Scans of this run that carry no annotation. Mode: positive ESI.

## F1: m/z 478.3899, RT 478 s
{"mzs": [88.1138,89.0423,281.0500,461.2841],
 "intensities": [100.0,2.1,1.2,1.6]}

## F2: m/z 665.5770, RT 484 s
{"mzs": [203.1805,270.2306,287.2360,288.2418,289.2425,341.3038,342.3070,343.3110,344.3146,362.2790,363.2790,364.2923,366.3103,550.4913,630.5439,647.6280,648.5552,665.5820],
 "intensities": [2.3,3.3,3.2,6.0,4.3,12.9,26.0,28.5,11.2,4.1,7.3,4.8,2.3,2.4,41.7,2.2,29.2,100.0]}

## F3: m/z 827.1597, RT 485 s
{"mzs": [184.0728,264.2678,265.2712,628.6261,645.6365,646.6401,647.6306,664.6549,685.6089,686.6141,778.6023,808.6882,809.6918,815.6987,816.6445,817.6509,825.0506,827.1489],
 "intensities": [95.5,8.8,6.5,6.5,5.8,18.9,4.4,3.1,88.5,100.0,3.0,59.3,19.0,6.5,13.0,4.9,2.7,28.8]}

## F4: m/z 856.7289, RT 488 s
{"mzs": [264.2671,265.2718,339.2889,395.3522,618.6165,646.6358,657.6386,658.6378,659.5956,660.6549,675.6497,676.6475,677.6082,694.6649,780.6696,798.6822,838.7029,856.7201],
 "intensities": [3.8,2.5,5.2,5.5,4.1,2.6,6.0,20.7,15.5,2.5,6.1,25.7,5.1,6.4,10.1,2.8,77.3,100.0]}

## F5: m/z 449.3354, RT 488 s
{"mzs": [59.0631,366.2151,449.3384],
 "intensities": [71.2,4.9,100.0]}

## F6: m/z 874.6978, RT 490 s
{"mzs": [184.0735,689.6429,811.6849,816.6464,829.6943],
 "intensities": [10.5,43.5,3.0,100.0,1.2]}

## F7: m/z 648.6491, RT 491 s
{"mzs": [247.2451,252.2684,264.2690,282.2785,366.3750,384.3822,618.6185,630.6181,646.5579],
 "intensities": [1.7,21.2,95.7,15.1,1.6,5.9,32.8,100.0,2.8]}

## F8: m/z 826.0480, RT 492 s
{"mzs": [184.0703,262.2529,263.2547,264.2708,276.2729,277.2742,280.2623,281.2607,627.6302,629.6493,644.6402,645.6307,663.6281,663.6620,685.6160,807.6863,813.6881,816.6476],
 "intensities": [1.4,12.8,7.8,1.7,1.3,2.4,1.5,2.1,8.8,2.1,8.1,36.2,1.9,2.8,1.8,100.0,2.0,3.1]}

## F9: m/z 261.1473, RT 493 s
{"mzs": [98.9772,99.9816,140.0040,141.0069,141.0392,158.9978,159.0386,160.0004,160.0374,184.1468,200.0523,201.0607,220.0608],
 "intensities": [100.0,12.7,27.1,30.2,9.1,9.6,24.0,12.9,28.9,13.8,3.6,28.8,11.3]}

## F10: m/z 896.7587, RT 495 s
{"mzs": [59.0626,184.0712,264.2722,292.2980,640.6332,658.6466,676.6553,711.6126,795.6645,795.6978,820.6982,836.6670,838.7108,893.8950,896.7603],
 "intensities": [1.0,1.7,1.2,0.6,1.6,6.7,1.2,1.0,0.6,0.8,15.1,0.9,4.1,0.5,100.0]}

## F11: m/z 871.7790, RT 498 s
{"mzs": [59.0635,184.0723,185.0764,186.0776,264.2675,265.2706,614.6221,615.6204,632.6288,633.6353,651.6447,794.6824,795.6873,812.6965,813.6955,836.6966,854.7010,868.9632],
 "intensities": [9.1,10.9,3.5,1.9,9.2,4.6,2.8,10.7,12.2,38.0,5.2,16.0,100.0,7.0,27.9,5.0,3.0,3.0]}

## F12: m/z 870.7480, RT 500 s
{"mzs": [59.0636,184.0736,185.0769,264.2687,614.6228,632.6329,650.6443,794.6846,812.6949,867.9599,870.7374],
 "intensities": [2.4,6.7,1.5,3.3,3.0,10.9,1.6,26.4,8.0,1.3,100.0]}

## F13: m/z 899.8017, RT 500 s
{"mzs": [88.1122,184.0722,264.2688,614.6235,632.6301,650.6445,714.6562,794.6831,812.6929,816.6525,841.7161,899.7985],
 "intensities": [4.5,0.9,4.7,3.8,19.8,3.5,0.9,55.2,30.1,1.5,4.4,100.0]}

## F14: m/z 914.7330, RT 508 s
{"mzs": [184.0726,634.6442,635.6547,652.6593,653.6623,809.7142,814.6978,815.7134,827.6984,854.6614,856.6758],
 "intensities": [7.8,1.5,5.2,4.4,15.9,2.3,1.4,14.2,1.1,2.4,100.0]}

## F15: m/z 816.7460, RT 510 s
{"mzs": [86.0981,125.0002,184.0735,185.0761,635.6506,636.6540,652.6602,653.6605,654.6655,675.6245,798.6901,814.0914],
 "intensities": [1.9,5.8,100.0,30.5,3.3,9.4,1.8,5.3,16.0,4.1,14.3,8.9]}

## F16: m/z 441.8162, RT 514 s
{"mzs": [86.0960,124.9976,162.9469,163.0152,166.0587,242.1085,293.1839,320.2011,321.2101,339.2218,379.2920,441.8150],
 "intensities": [1.2,4.7,1.5,3.3,1.2,1.1,2.4,1.3,100.0,3.0,11.1,17.7]}

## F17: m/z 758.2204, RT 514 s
{"mzs": [147.0643,184.0717,207.0327,221.0856,281.0530,326.9630,339.2882,341.0181,355.0707,367.3168,392.2979,415.0368,420.3220,429.0857,503.1065,617.5920,755.8361,758.2202],
 "intensities": [1.6,2.6,1.7,4.7,15.5,1.3,2.6,8.8,5.6,1.5,1.0,6.1,2.3,9.1,11.6,2.1,1.1,100.0]}

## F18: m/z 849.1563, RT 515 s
{"mzs": [125.0018,184.0729,185.0764,186.0770,187.0771,504.3531,577.5353,614.6384,661.6039,663.6158,664.6083,830.6506,830.6831,844.6776,844.7092,845.6769,846.6822,849.1612],
 "intensities": [3.6,34.4,16.1,12.5,2.6,5.2,2.5,3.0,6.5,2.4,4.7,4.5,3.0,9.8,3.3,11.1,16.5,100.0]}

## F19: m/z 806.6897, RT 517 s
{"mzs": [184.0737,507.4048,533.4219,535.4349,561.4660,575.5020,577.5134,631.5627,633.5898,663.6390,665.5757,665.6143,689.6389,691.6526,725.4660,768.6094,785.0825,789.6484],
 "intensities": [86.4,48.1,53.8,6.4,12.8,22.8,29.5,5.8,13.4,5.7,6.1,10.1,6.9,100.0,6.6,8.2,6.4,25.7]}

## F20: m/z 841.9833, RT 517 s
{"mzs": [184.0736,264.2697,265.2723,643.6558,660.6633,661.6654,678.6719,679.6769,782.6224,815.6936,816.6983,817.7124,823.7163,837.6758,838.6824,839.0212,839.7003],
 "intensities": [100.0,6.9,4.1,9.3,5.9,34.7,2.5,14.1,2.6,5.6,7.1,2.5,90.8,7.8,11.9,3.3,5.0]}

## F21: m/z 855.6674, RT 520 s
{"mzs": [184.0739,504.3515,562.4239,661.6100,683.5941,714.6483,807.5838,808.5895,844.6780,845.6848,855.6716],
 "intensities": [15.5,2.3,1.1,3.3,8.4,9.9,13.9,1.0,100.0,9.4,56.9]}

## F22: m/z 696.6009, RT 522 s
{"mzs": [264.2378,395.3170,396.3212,397.3282,398.3344,399.3389,421.3340,422.3351,423.3384,424.3491,425.3494,575.5026,576.5065,577.5087,591.5268,605.5363,679.5727,696.6025],
 "intensities": [1.3,1.5,3.0,8.1,14.8,10.9,7.9,18.1,18.4,1.3,1.4,2.9,10.2,37.6,2.0,1.5,1.4,100.0]}

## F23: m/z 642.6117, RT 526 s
{"mzs": [109.0985,264.2735,285.2769,313.2751,341.3046,355.2791,369.3374,369.3676,607.5671,625.5452,625.5688,642.6077],
 "intensities": [1.2,1.1,3.2,7.7,62.0,2.4,9.1,2.0,100.0,1.0,3.9,41.2]}

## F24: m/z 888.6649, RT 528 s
{"mzs": [184.0729,337.2729,571.4767,573.4866,574.4933,575.4967,589.4771,591.4957,599.5019,601.5201,617.5071,689.6498,703.6587,830.6617,835.7368,853.7241,871.7380,888.6600],
 "intensities": [5.1,3.7,7.6,33.6,3.2,8.3,6.1,5.4,20.2,11.4,6.1,5.1,26.7,39.1,3.9,100.0,22.7,42.6]}

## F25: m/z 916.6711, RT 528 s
{"mzs": [184.0742,733.6074,821.4603,857.6027,858.6927,881.7555,899.7516,916.6754],
 "intensities": [1.6,8.6,1.0,10.9,23.0,0.8,0.8,100.0]}

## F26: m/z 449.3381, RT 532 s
{"mzs": [59.0637,59.0877,321.2039,322.2253,336.1877,449.3364],
 "intensities": [43.2,1.0,2.4,1.6,0.8,100.0]}

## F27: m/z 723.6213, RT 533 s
{"mzs": [59.0627,411.3539,423.3310,423.3489,424.3476,575.5133,603.5486,604.5347,607.3735,607.4031,608.5510,625.5344,632.6292,632.6691,663.4514,706.4951,706.5279,723.6185],
 "intensities": [11.9,1.4,1.8,2.9,4.0,1.9,1.6,5.1,1.3,2.9,2.8,1.5,1.6,1.3,9.7,7.5,1.9,100.0]}

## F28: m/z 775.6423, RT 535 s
{"mzs": [59.0629,155.0114,184.0732,185.0759,339.2877,339.3087,340.2922,377.2606,548.4623,576.5229,634.5867,660.6026,715.5386,775.6443],
 "intensities": [5.9,0.6,15.3,2.3,3.5,1.8,3.0,1.2,3.0,0.8,7.1,14.5,1.3,100.0]}

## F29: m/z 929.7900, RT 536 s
{"mzs": [184.0734,689.6445,826.5789,830.6663,869.6113,870.6896,871.6980],
 "intensities": [7.9,4.2,2.2,2.9,13.1,7.3,100.0]}

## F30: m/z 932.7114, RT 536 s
{"mzs": [184.0732,615.5007,689.6400,690.6449,830.6573,831.6616,844.6766,845.6808,859.7009,869.6017,872.6226,873.6030,873.7122,874.7120,881.7194,897.7580,915.7609,932.7086],
 "intensities": [12.8,2.0,3.2,7.5,2.0,8.4,7.1,76.3,1.3,2.2,1.5,1.4,1.8,27.2,1.4,2.5,3.2,100.0]}

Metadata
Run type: pooled QC
Study: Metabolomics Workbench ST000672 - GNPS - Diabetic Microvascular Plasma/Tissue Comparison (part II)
